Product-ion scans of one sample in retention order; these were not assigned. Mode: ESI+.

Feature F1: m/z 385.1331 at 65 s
112.088 (9), 127.001 (7), 131.065 (6), 132.079 (7), 136.078 (6), 146.058 (8), 158.062 (7), 179.137 (8), 188.072 (12), 189.061 (7), 192.077 (7), 202.066 (7), 203.051 (43), 204.057 (7), 205.068 (100), 226.116 (7), 272.082 (8), 341.872 (8)

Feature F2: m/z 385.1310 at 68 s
82.064 (6), 85.102 (8), 104.969 (6), 118.066 (7), 132.078 (6), 137.077 (6), 146.060 (7), 153.138 (7), 188.070 (12), 191.021 (6), 200.113 (6), 203.051 (42), 203.190 (7), 205.068 (100), 205.098 (6), 206.099 (6), 209.987 (8), 263.198 (8)

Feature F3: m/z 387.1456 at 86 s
86.094 (7), 125.981 (7), 130.999 (6), 146.060 (11), 170.161 (7), 175.118 (6), 178.053 (6), 182.975 (6), 188.071 (25), 203.051 (10), 205.036 (6), 205.068 (100), 206.075 (11), 207.013 (6), 207.077 (7), 247.102 (6), 273.087 (6), 313.002 (6)

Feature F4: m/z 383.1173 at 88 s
116.069 (14), 120.080 (26), 136.073 (10), 144.076 (11), 145.039 (11), 146.062 (20), 151.081 (10), 177.016 (17), 180.013 (11), 182.969 (11), 203.051 (80), 205.024 (10), 205.069 (100), 238.031 (10), 252.079 (12), 267.063 (11), 326.135 (11), 364.181 (13)

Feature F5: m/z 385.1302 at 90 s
129.063 (10), 130.070 (8), 132.064 (8), 132.080 (8), 146.058 (18), 162.084 (8), 165.061 (9), 170.055 (7), 183.150 (7), 188.071 (26), 189.089 (9), 193.031 (7), 203.052 (30), 205.069 (100), 206.075 (19), 234.938 (9), 251.080 (9), 298.121 (8)

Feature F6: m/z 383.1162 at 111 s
120.079 (12), 130.156 (12), 136.073 (14), 144.062 (12), 144.083 (13), 146.061 (21), 162.033 (14), 169.046 (12), 188.071 (69), 188.103 (12), 197.007 (12), 203.053 (72), 204.058 (12), 205.069 (100), 206.073 (12), 207.113 (11), 223.042 (13), 341.857 (11)

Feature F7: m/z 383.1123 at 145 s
118.066 (14), 119.045 (12), 132.084 (14), 136.058 (12), 138.971 (14), 146.056 (16), 188.066 (21), 203.052 (89), 204.171 (15), 205.066 (100), 205.130 (13), 234.058 (17), 252.073 (20), 253.079 (15), 254.100 (14), 258.984 (15), 310.202 (13), 381.141 (12)

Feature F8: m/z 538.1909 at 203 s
129.102 (16), 157.097 (9), 162.094 (9), 166.051 (9), 179.070 (10), 185.165 (10), 207.064 (20), 213.123 (15), 217.116 (11), 220.151 (9), 229.155 (14), 276.174 (13), 285.175 (10), 287.054 (100), 288.058 (14), 328.185 (10), 360.097 (9), 450.302 (9)

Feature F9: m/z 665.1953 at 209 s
115.056 (6), 163.037 (6), 166.830 (6), 199.022 (7), 212.098 (6), 271.106 (6), 327.185 (6), 327.217 (7), 328.081 (52), 329.081 (11), 343.107 (8), 357.209 (7), 358.090 (35), 359.091 (15), 360.106 (100), 361.105 (10), 429.174 (7), 663.148 (6)

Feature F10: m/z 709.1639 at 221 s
92.116 (17), 175.100 (16), 183.145 (16), 187.080 (15), 205.099 (24), 213.891 (15), 227.173 (15), 286.181 (15), 339.150 (17), 342.192 (17), 358.084 (19), 371.168 (21), 374.066 (100), 390.114 (16), 443.750 (15), 449.118 (15), 529.576 (16), 679.332 (16)

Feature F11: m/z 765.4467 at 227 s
183.151 (34), 201.118 (13), 216.097 (12), 268.165 (29), 268.189 (13), 283.194 (13), 310.178 (13), 311.180 (22), 354.030 (13), 355.104 (16), 385.208 (100), 386.209 (36), 422.185 (13), 511.319 (13), 520.280 (17), 595.345 (29), 621.418 (13), 765.441 (31)

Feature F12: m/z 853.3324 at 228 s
169.121 (11), 180.235 (7), 205.121 (8), 207.066 (11), 211.060 (39), 211.090 (7), 229.070 (100), 230.076 (15), 230.154 (8), 237.151 (9), 283.150 (8), 301.164 (20), 302.166 (9), 369.112 (18), 391.124 (21), 441.157 (7), 457.191 (8), 604.273 (8)

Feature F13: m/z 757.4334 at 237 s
91.037 (36), 115.075 (15), 116.101 (15), 161.131 (18), 207.065 (29), 231.093 (21), 253.194 (27), 271.207 (47), 272.209 (32), 289.215 (60), 290.216 (22), 301.253 (32), 433.328 (19), 451.272 (100), 452.273 (49), 595.381 (36), 596.384 (18), 757.428 (19)

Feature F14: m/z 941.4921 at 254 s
95.052 (16), 117.056 (16), 135.113 (15), 221.025 (15), 221.182 (15), 373.188 (42), 383.229 (100), 383.290 (18), 396.205 (15), 518.663 (17), 523.832 (15), 531.275 (20), 559.268 (30), 569.310 (25), 609.116 (15), 656.305 (15), 714.339 (15), 941.491 (44)

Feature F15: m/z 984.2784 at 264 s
151.081 (31), 151.113 (22), 163.060 (33), 207.066 (34), 244.727 (23), 303.235 (23), 369.116 (36), 425.201 (33), 550.109 (24), 624.375 (24), 649.183 (24), 740.290 (24), 755.314 (24), 759.211 (100), 760.207 (46), 761.240 (26), 922.034 (42), 984.280 (86)

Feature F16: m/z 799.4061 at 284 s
116.974 (18), 136.115 (16), 154.057 (13), 186.075 (17), 186.137 (16), 206.207 (15), 246.968 (16), 258.102 (16), 268.208 (14), 270.256 (13), 275.114 (15), 385.208 (16), 398.678 (13), 445.266 (14), 469.346 (13), 472.136 (15), 519.320 (14), 799.409 (100)

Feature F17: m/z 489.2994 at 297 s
97.026 (12), 110.068 (13), 120.093 (12), 162.069 (16), 170.060 (13), 251.121 (14), 273.925 (14), 308.161 (13), 315.222 (21), 366.164 (16), 400.939 (12), 413.263 (28), 414.268 (18), 415.279 (21), 470.289 (15), 470.367 (12), 487.146 (17), 489.301 (100)

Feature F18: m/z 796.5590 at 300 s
140.081 (12), 214.164 (12), 257.713 (12), 337.254 (28), 338.254 (23), 349.144 (12), 355.273 (13), 412.287 (100), 413.289 (37), 430.297 (87), 431.295 (52), 432.303 (12), 448.301 (26), 451.311 (12), 466.312 (13), 467.170 (14), 488.310 (21), 604.176 (12)

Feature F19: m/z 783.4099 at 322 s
109.059 (15), 129.049 (17), 145.099 (17), 166.061 (17), 225.024 (16), 225.161 (18), 246.977 (16), 257.232 (16), 270.135 (20), 281.228 (17), 289.265 (15), 337.166 (17), 340.983 (17), 356.124 (17), 437.190 (28), 462.930 (16), 567.060 (15), 783.416 (100)

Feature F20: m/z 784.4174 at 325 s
129.070 (20), 158.913 (18), 179.073 (19), 185.068 (20), 224.017 (23), 277.178 (18), 414.870 (20), 430.018 (19), 485.174 (18), 485.218 (18), 489.140 (18), 511.108 (19), 559.290 (19), 571.094 (18), 581.224 (19), 726.058 (19), 766.780 (18), 784.417 (100)

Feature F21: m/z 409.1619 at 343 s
78.043 (8), 87.051 (10), 123.117 (8), 170.109 (10), 175.076 (10), 178.058 (8), 178.085 (9), 189.089 (8), 192.058 (9), 192.110 (9), 253.195 (8), 262.141 (8), 265.023 (7), 267.128 (10), 289.109 (7), 289.139 (7), 297.103 (8), 409.161 (100)

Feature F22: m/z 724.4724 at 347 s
80.956 (4), 119.045 (4), 129.102 (4), 288.287 (5), 296.110 (4), 310.270 (5), 320.375 (4), 328.181 (4), 405.006 (4), 409.163 (9), 419.240 (17), 420.238 (7), 437.193 (100), 437.300 (4), 438.196 (32), 439.200 (6), 485.201 (4), 689.423 (4)

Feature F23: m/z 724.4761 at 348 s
214.184 (5), 265.189 (4), 288.285 (4), 310.263 (6), 311.240 (4), 337.229 (4), 340.227 (4), 411.169 (4), 419.238 (13), 420.237 (4), 437.193 (100), 437.284 (4), 437.345 (4), 438.201 (33), 439.208 (5), 463.790 (4), 501.265 (4), 578.362 (4)

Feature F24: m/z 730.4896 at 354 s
171.143 (11), 233.168 (12), 288.289 (13), 298.279 (23), 310.269 (16), 316.283 (100), 317.286 (22), 317.321 (11), 333.204 (13), 335.219 (21), 336.221 (16), 337.230 (31), 338.236 (11), 419.240 (33), 420.242 (34), 437.193 (58), 438.197 (21), 439.199 (13)

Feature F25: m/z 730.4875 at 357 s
280.260 (10), 298.273 (8), 299.281 (7), 316.284 (100), 316.338 (6), 317.287 (14), 318.288 (15), 337.231 (21), 339.254 (5), 359.216 (8), 371.214 (7), 372.180 (5), 415.212 (8), 419.241 (12), 437.193 (19), 438.192 (6), 439.203 (8), 451.176 (9)

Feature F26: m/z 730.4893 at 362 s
119.087 (3), 262.255 (2), 274.284 (2), 280.263 (8), 280.325 (3), 298.277 (14), 299.279 (6), 316.285 (100), 317.288 (25), 317.347 (3), 318.290 (3), 415.211 (4), 437.198 (6), 438.207 (2)

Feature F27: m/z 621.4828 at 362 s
96.088 (6), 137.059 (34), 138.063 (6), 204.189 (6), 263.241 (8), 280.265 (10), 298.273 (17), 306.208 (10), 307.204 (9), 316.284 (100), 317.287 (26), 318.291 (6), 333.204 (5), 337.239 (8), 363.151 (6), 437.198 (17), 438.201 (12), 541.008 (6)

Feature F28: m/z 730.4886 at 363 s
119.085 (3), 280.264 (8), 293.874 (2), 298.273 (15), 299.275 (2), 315.311 (2), 316.285 (100), 317.287 (16), 318.293 (4), 339.242 (2), 415.210 (4), 437.192 (5), 438.213 (2)

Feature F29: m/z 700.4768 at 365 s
106.085 (9), 118.965 (5), 214.196 (5), 227.200 (5), 268.263 (44), 269.264 (11), 286.273 (100), 287.196 (5), 287.277 (16), 287.317 (6), 288.253 (5), 288.290 (30), 298.290 (5), 415.210 (5), 416.219 (5), 437.193 (7), 437.239 (4), 438.193 (8)

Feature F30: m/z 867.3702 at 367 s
102.057 (4), 133.094 (3), 185.125 (3), 187.148 (3), 197.158 (4), 271.755 (3), 393.309 (4), 437.197 (14), 438.195 (7), 453.169 (100), 454.171 (24), 455.167 (10), 456.159 (4), 456.187 (5), 550.968 (4), 556.000 (4), 634.179 (3), 770.430 (4)

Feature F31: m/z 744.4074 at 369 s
119.085 (15), 133.092 (3), 135.081 (6), 145.054 (3), 281.140 (10), 330.301 (3), 331.304 (4), 405.098 (3), 415.212 (15), 416.212 (6), 434.333 (3), 436.831 (3), 437.135 (4), 437.193 (100), 438.198 (35), 438.290 (3), 439.199 (8), 453.165 (5)

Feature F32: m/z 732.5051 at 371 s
119.083 (4), 135.079 (5), 135.105 (3), 231.154 (3), 270.148 (3), 282.276 (7), 282.309 (3), 300.289 (19), 301.293 (7), 316.321 (80), 317.323 (21), 318.300 (100), 319.303 (21), 319.347 (4), 320.171 (3), 415.214 (5), 437.194 (41), 438.196 (10)

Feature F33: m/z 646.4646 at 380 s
299.073 (3), 330.204 (3), 335.213 (8), 335.239 (3), 336.219 (5), 337.197 (5), 337.237 (19), 338.243 (5), 338.300 (6), 339.250 (100), 340.255 (18), 340.287 (3), 341.256 (3), 342.028 (4), 367.261 (4), 405.694 (3), 454.759 (3), 619.457 (3)

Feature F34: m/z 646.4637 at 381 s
173.020 (8), 241.019 (7), 283.087 (7), 316.317 (13), 330.203 (20), 331.112 (8), 335.218 (16), 337.236 (20), 338.247 (9), 338.301 (30), 339.251 (100), 340.258 (45), 341.256 (17), 342.210 (7), 342.251 (7), 384.689 (8), 416.913 (7), 485.087 (8)

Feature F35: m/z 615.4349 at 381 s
94.038 (11), 137.059 (100), 167.095 (13), 184.172 (16), 300.289 (22), 307.185 (44), 308.179 (12), 309.208 (17), 312.307 (12), 316.316 (12), 327.160 (13), 329.205 (12), 330.202 (17), 339.256 (12), 339.330 (13), 391.231 (14), 437.188 (27), 613.377 (15)

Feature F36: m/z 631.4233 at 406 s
81.069 (9), 98.982 (8), 137.065 (9), 162.074 (9), 205.068 (8), 314.303 (17), 319.223 (21), 335.190 (56), 336.194 (40), 336.226 (15), 337.175 (9), 353.202 (100), 354.201 (8), 357.200 (12), 367.250 (9), 381.196 (9), 398.099 (9), 435.316 (9)

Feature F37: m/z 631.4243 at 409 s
79.054 (9), 257.834 (9), 261.106 (16), 314.304 (10), 317.209 (11), 319.222 (23), 332.191 (12), 333.204 (15), 334.207 (12), 335.188 (100), 335.218 (43), 336.192 (21), 337.195 (13), 338.262 (15), 339.189 (11), 339.245 (9), 353.199 (63), 354.204 (16)

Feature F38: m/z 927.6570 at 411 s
320.225 (3), 335.189 (54), 335.361 (3), 336.191 (12), 337.180 (4), 338.181 (3), 341.388 (3), 351.309 (3), 353.118 (3), 353.198 (63), 354.202 (19), 355.201 (6), 376.219 (3), 629.405 (4), 631.424 (100), 632.427 (31), 633.425 (9), 923.024 (4)

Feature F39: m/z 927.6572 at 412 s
319.221 (4), 326.405 (5), 330.096 (5), 335.190 (56), 335.233 (6), 336.193 (16), 337.188 (5), 341.204 (6), 350.177 (4), 353.200 (61), 354.204 (17), 355.207 (6), 498.257 (5), 631.423 (100), 632.429 (48), 633.430 (11), 653.402 (6), 924.003 (4)

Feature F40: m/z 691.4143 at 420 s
120.075 (8), 123.043 (11), 173.134 (7), 184.069 (7), 201.166 (7), 235.169 (10), 257.151 (53), 258.151 (14), 293.207 (8), 321.244 (8), 335.187 (11), 347.219 (8), 357.204 (100), 358.203 (25), 359.220 (9), 471.239 (8), 572.816 (8), 615.368 (7)

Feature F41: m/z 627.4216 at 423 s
99.077 (15), 133.064 (14), 140.074 (16), 160.068 (15), 161.136 (21), 205.073 (14), 230.076 (15), 231.057 (16), 257.151 (64), 258.153 (21), 293.210 (40), 294.209 (28), 297.192 (16), 314.171 (15), 317.209 (16), 357.204 (100), 359.218 (33), 471.213 (15)

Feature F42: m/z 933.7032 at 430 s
336.188 (4), 337.202 (9), 338.209 (6), 339.189 (19), 341.196 (3), 343.219 (7), 351.264 (3), 355.217 (22), 356.220 (5), 357.194 (3), 381.200 (4), 469.325 (3), 478.251 (4), 633.168 (4), 635.455 (100), 636.456 (49), 637.468 (15), 638.501 (3)

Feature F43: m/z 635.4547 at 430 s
107.055 (8), 159.114 (9), 295.150 (6), 321.242 (11), 333.253 (7), 335.114 (7), 335.181 (7), 335.218 (27), 335.257 (12), 336.220 (12), 337.204 (58), 338.209 (9), 338.268 (9), 341.176 (6), 355.216 (100), 356.218 (23), 365.286 (7), 635.446 (13)

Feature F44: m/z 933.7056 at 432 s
260.914 (5), 337.207 (19), 339.154 (6), 339.189 (12), 339.671 (5), 341.221 (4), 343.221 (8), 344.251 (6), 355.216 (39), 356.218 (6), 357.225 (9), 373.223 (5), 631.405 (6), 635.456 (100), 635.528 (8), 636.459 (65), 637.455 (20), 638.471 (4)

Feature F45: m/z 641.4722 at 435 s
213.217 (4), 231.096 (5), 321.240 (4), 322.248 (7), 333.206 (5), 341.210 (11), 342.215 (5), 343.138 (4), 343.221 (100), 344.226 (21), 345.103 (4), 345.232 (8), 347.206 (5), 365.131 (5), 377.216 (4), 561.391 (6), 562.404 (4), 639.408 (13)

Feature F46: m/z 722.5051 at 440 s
89.056 (17), 89.070 (17), 124.088 (16), 133.085 (69), 142.954 (35), 177.110 (37), 184.070 (23), 193.121 (16), 247.204 (26), 273.245 (17), 291.233 (100), 293.210 (22), 299.187 (16), 333.251 (16), 579.327 (16), 705.478 (27), 706.474 (18), 722.503 (32)

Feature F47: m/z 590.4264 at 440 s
121.060 (28), 133.083 (60), 149.026 (20), 149.096 (17), 157.084 (23), 166.102 (17), 177.109 (24), 247.204 (34), 291.195 (17), 291.231 (36), 292.228 (19), 293.207 (100), 294.238 (37), 301.142 (24), 317.212 (44), 321.238 (80), 355.183 (26), 573.398 (21)

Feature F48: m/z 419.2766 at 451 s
98.033 (4), 112.052 (5), 113.052 (4), 133.018 (4), 154.052 (4), 163.108 (4), 171.062 (4), 177.010 (4), 177.089 (4), 200.105 (4), 203.108 (4), 249.185 (4), 263.154 (5), 270.281 (4), 279.059 (4), 293.137 (10), 362.205 (4), 419.278 (100)

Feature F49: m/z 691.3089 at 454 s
83.054 (9), 133.083 (16), 149.022 (35), 150.025 (18), 205.083 (10), 233.144 (8), 261.229 (9), 291.123 (40), 292.130 (10), 293.210 (16), 301.140 (100), 302.144 (18), 313.107 (21), 319.149 (10), 379.287 (10), 395.253 (9), 413.157 (25), 414.159 (15)

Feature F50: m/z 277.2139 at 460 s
93.037 (6), 93.071 (6), 95.089 (11), 97.067 (5), 111.040 (7), 119.088 (7), 119.912 (9), 121.029 (20), 122.030 (6), 122.077 (8), 149.023 (100), 150.026 (7), 160.089 (4), 179.106 (3), 183.091 (6), 190.085 (6), 217.095 (5), 233.183 (7)

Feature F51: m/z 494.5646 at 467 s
88.112 (12), 135.000 (12), 173.126 (14), 181.079 (12), 219.174 (12), 226.224 (13), 238.108 (15), 255.230 (13), 271.902 (13), 293.251 (15), 295.211 (12), 322.138 (12), 341.086 (14), 345.240 (19), 391.228 (13), 392.849 (15), 441.813 (12), 494.564 (100)

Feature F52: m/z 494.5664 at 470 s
124.995 (10), 149.024 (10), 149.096 (14), 150.069 (12), 171.192 (10), 175.105 (10), 191.037 (11), 193.054 (11), 193.095 (11), 215.082 (12), 242.276 (11), 273.082 (13), 280.264 (11), 298.317 (11), 337.221 (10), 358.183 (10), 422.386 (10), 494.567 (100)

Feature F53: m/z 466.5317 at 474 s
105.073 (11), 109.099 (11), 121.063 (17), 135.046 (11), 140.044 (12), 193.156 (12), 206.056 (11), 214.254 (13), 223.143 (13), 242.177 (11), 243.215 (11), 270.242 (11), 278.110 (17), 298.307 (11), 335.238 (11), 337.162 (11), 452.414 (19), 466.532 (100)

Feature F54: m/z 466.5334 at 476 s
102.089 (16), 121.065 (22), 160.048 (16), 164.930 (23), 181.995 (16), 185.009 (17), 223.007 (16), 239.079 (16), 241.130 (19), 242.166 (17), 270.235 (23), 270.279 (17), 271.182 (16), 316.099 (17), 319.390 (18), 359.277 (19), 409.181 (18), 466.533 (100)

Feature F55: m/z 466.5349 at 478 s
101.027 (13), 122.068 (13), 125.069 (13), 130.157 (14), 151.076 (16), 156.112 (13), 199.939 (14), 235.008 (14), 239.131 (13), 242.175 (37), 246.085 (13), 270.116 (13), 270.309 (17), 281.852 (15), 339.268 (18), 423.236 (16), 452.413 (18), 466.536 (100)

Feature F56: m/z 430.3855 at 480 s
113.916 (13), 115.056 (14), 121.099 (16), 124.090 (15), 135.002 (13), 164.928 (13), 185.025 (15), 187.121 (17), 203.029 (15), 233.044 (14), 255.030 (19), 311.293 (100), 311.356 (15), 311.829 (19), 312.298 (48), 312.370 (14), 391.177 (14), 430.385 (24)

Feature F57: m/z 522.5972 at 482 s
167.921 (16), 178.056 (16), 184.074 (14), 187.123 (13), 213.127 (13), 234.004 (15), 260.182 (13), 265.221 (13), 270.276 (26), 271.282 (13), 298.276 (21), 319.188 (16), 321.233 (14), 342.295 (14), 349.274 (14), 417.060 (13), 520.441 (18), 522.597 (100)

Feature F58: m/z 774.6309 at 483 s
104.107 (13), 140.067 (14), 153.096 (14), 184.073 (100), 199.156 (13), 263.066 (13), 272.965 (14), 284.943 (13), 285.187 (13), 295.105 (13), 339.282 (21), 349.225 (13), 361.171 (14), 377.269 (14), 392.312 (14), 423.019 (12), 528.849 (13), 598.221 (13)

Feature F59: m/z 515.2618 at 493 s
119.106 (7), 142.938 (7), 143.983 (6), 144.936 (10), 157.122 (7), 197.085 (8), 225.048 (9), 270.279 (12), 280.269 (12), 395.313 (7), 435.307 (7), 455.180 (7), 478.139 (7), 512.428 (14), 512.566 (8), 513.360 (8), 513.437 (9), 515.262 (100)

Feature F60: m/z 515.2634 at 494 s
99.043 (7), 107.084 (6), 142.940 (12), 176.065 (6), 177.050 (6), 187.015 (7), 187.145 (6), 244.790 (7), 255.952 (7), 270.276 (9), 271.277 (10), 301.136 (10), 311.300 (6), 395.313 (9), 436.304 (9), 452.013 (6), 512.426 (18), 515.263 (100)

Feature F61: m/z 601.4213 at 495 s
87.052 (15), 124.088 (15), 177.068 (14), 222.198 (13), 266.220 (15), 286.325 (13), 301.140 (17), 321.247 (34), 322.272 (34), 323.197 (100), 324.198 (63), 325.208 (15), 327.229 (19), 347.258 (53), 402.203 (14), 421.342 (14), 438.199 (13), 457.342 (15)

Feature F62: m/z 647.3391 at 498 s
103.047 (10), 147.079 (8), 199.144 (8), 281.134 (9), 307.224 (9), 309.202 (9), 319.268 (10), 321.239 (16), 335.260 (10), 349.133 (13), 349.274 (13), 350.274 (12), 357.235 (8), 363.250 (11), 367.194 (10), 373.233 (9), 645.437 (11), 647.340 (100)

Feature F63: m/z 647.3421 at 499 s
231.151 (7), 267.093 (7), 321.243 (31), 335.260 (8), 347.255 (13), 349.227 (7), 349.275 (15), 350.270 (18), 359.297 (7), 361.274 (8), 363.256 (7), 367.266 (6), 379.231 (8), 390.179 (7), 457.311 (7), 521.252 (6), 645.404 (8), 647.340 (100)

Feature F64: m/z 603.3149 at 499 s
133.106 (10), 183.115 (8), 195.116 (11), 197.132 (12), 272.890 (10), 292.248 (9), 303.162 (9), 305.213 (9), 305.251 (9), 321.238 (36), 322.271 (9), 323.193 (17), 337.181 (8), 349.232 (11), 434.317 (9), 471.092 (9), 527.557 (9), 603.313 (100)

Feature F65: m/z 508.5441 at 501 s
120.084 (14), 121.073 (15), 127.074 (14), 132.101 (21), 155.202 (16), 175.116 (14), 203.143 (22), 213.116 (24), 213.153 (18), 219.175 (69), 220.176 (22), 269.171 (16), 270.279 (50), 277.192 (14), 282.317 (14), 288.285 (61), 505.320 (14), 508.545 (100)

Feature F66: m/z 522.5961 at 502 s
81.075 (8), 138.019 (7), 143.090 (6), 155.013 (6), 191.106 (6), 193.123 (6), 207.131 (6), 221.158 (7), 246.103 (10), 247.115 (6), 270.282 (9), 270.320 (12), 283.091 (7), 288.285 (8), 291.914 (7), 299.197 (6), 336.210 (7), 522.596 (100)

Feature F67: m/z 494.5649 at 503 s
86.099 (4), 123.118 (4), 127.085 (5), 143.085 (4), 148.021 (4), 160.101 (5), 180.174 (4), 184.069 (4), 189.172 (5), 195.102 (5), 207.045 (4), 226.255 (5), 270.307 (7), 276.137 (4), 347.256 (4), 398.281 (4), 471.416 (5), 494.566 (100)

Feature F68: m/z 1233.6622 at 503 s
163.060 (41), 230.813 (12), 231.177 (14), 233.190 (12), 307.225 (35), 309.249 (11), 311.065 (12), 325.112 (76), 335.223 (12), 335.253 (44), 337.275 (21), 491.337 (12), 567.437 (15), 568.454 (12), 585.451 (100), 586.463 (25), 649.229 (13), 702.899 (12)

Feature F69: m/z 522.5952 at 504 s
81.071 (14), 150.106 (7), 196.135 (6), 197.082 (9), 198.153 (7), 216.861 (7), 217.203 (7), 233.099 (7), 245.789 (7), 270.314 (7), 271.208 (7), 280.260 (11), 293.193 (7), 298.277 (11), 300.281 (12), 382.330 (8), 502.526 (8), 522.595 (100)

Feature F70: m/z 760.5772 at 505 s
89.057 (15), 133.088 (17), 171.146 (17), 174.084 (15), 184.073 (100), 185.075 (28), 195.123 (14), 265.170 (15), 339.278 (14), 405.298 (21), 407.277 (21), 427.163 (17), 431.368 (16), 468.232 (16), 515.252 (14), 662.363 (15), 744.320 (15), 760.580 (30)

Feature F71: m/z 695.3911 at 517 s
79.054 (13), 101.067 (11), 120.080 (12), 219.185 (15), 232.810 (11), 239.245 (12), 279.158 (14), 325.167 (12), 338.262 (12), 341.119 (12), 351.248 (12), 353.185 (14), 388.351 (12), 394.323 (21), 505.332 (14), 692.482 (16), 693.443 (14), 695.392 (100)

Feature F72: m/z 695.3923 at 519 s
106.938 (10), 113.054 (10), 121.106 (11), 153.060 (10), 153.131 (9), 153.973 (9), 217.156 (9), 221.129 (9), 333.286 (11), 344.985 (13), 379.288 (16), 394.328 (11), 395.434 (10), 406.303 (9), 415.229 (22), 440.495 (9), 523.468 (13), 695.392 (100)

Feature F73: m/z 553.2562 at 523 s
92.028 (4), 160.151 (4), 235.216 (4), 237.186 (5), 270.276 (9), 271.283 (9), 286.314 (10), 295.198 (4), 298.313 (11), 311.302 (7), 419.185 (4), 420.183 (8), 421.189 (4), 455.379 (4), 533.266 (5), 551.365 (4), 551.447 (4), 553.257 (100)

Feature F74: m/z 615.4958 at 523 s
111.101 (9), 121.079 (9), 151.155 (9), 165.094 (9), 185.011 (10), 207.105 (9), 273.176 (9), 333.163 (12), 334.170 (9), 335.259 (11), 337.165 (24), 379.897 (8), 469.355 (10), 574.531 (10), 598.319 (10), 612.430 (9), 613.352 (8), 615.496 (100)

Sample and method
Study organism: Homo sapiens
Instrument: maXis
Material: fermented food
Food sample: FF13
Study: CF Sputum vs. Food
Tags: sputum
